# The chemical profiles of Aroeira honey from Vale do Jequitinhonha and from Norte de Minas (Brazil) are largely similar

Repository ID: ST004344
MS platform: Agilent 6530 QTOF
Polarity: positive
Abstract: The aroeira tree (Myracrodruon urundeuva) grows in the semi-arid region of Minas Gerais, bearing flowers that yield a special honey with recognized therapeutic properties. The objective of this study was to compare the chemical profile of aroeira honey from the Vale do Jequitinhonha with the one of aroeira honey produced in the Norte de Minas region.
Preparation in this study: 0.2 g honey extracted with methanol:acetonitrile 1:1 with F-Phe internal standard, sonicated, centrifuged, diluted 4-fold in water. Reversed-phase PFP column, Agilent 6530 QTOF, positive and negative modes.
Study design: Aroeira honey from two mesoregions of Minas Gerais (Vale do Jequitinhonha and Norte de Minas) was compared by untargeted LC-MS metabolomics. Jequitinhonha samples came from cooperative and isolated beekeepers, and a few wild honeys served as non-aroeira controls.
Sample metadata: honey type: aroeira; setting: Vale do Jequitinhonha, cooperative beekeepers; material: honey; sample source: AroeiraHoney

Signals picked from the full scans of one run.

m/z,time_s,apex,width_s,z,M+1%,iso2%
357.152,605,1.6e3,7,-,-,-
348.113,605,1.2e3,4,-,-,-
305.157,605,1.1e3,6,-,-,-
533.222,605,1.0e3,9,-,-,-
105.033,605,9.8e2,6,-,-,-
383.099,606,3.4e3,4,1,26,-
355.172,606,3.3e3,5,1,33,-
423.089,606,1.9e3,4,-,-,-
367.126,606,1.7e3,5,-,-,-
388.128,606,1.1e3,6,-,-,-
315.152,606,1.1e3,5,-,-,-
111.042,606,1.0e3,5,-,-,-
407.169,606,1.0e3,5,-,-,-
194.081,606,4.2e3,4,-,-,-
367.078,606,3.5e3,7,1,22,-
158.060,606,3.2e3,3,-,-,-
127.039,606,2.4e3,11,-,-,-
343.134,606,2.1e3,7,-,-,-
231.076,606,1.4e3,4,-,-,-
150.128,606,1.2e3,11,-,-,-
185.071,606,1.1e3,4,-,-,-
413.065,606,1.1e3,4,-,-,-
377.089,606,1.1e3,3,-,-,-
247.023,606,1.0e3,4,-,-,-
261.046,606,1.0e3,4,-,-,-
150.091,607,3.2e3,4,-,-,-
110.976,607,2.8e3,68,-,-,-
148.075,607,2.7e3,6,-,-,-
284.128,607,2.6e3,4,-,-,-
206.082,607,2.6e3,6,-,-,-
132.045,607,2.1e3,12,-,-,-
136.075,607,2.1e3,4,-,-,-
333.186,607,2.1e3,10,-,-,-
300.124,607,2.0e3,4,-,-,-
549.215,607,1.7e3,11,-,-,-
285.129,607,1.5e3,4,-,-,-
232.029,607,1.5e3,5,-,-,-
160.077,607,1.4e3,11,-,-,-
176.070,607,1.3e3,5,-,-,-
195.086,607,1.1e3,3,-,-,-
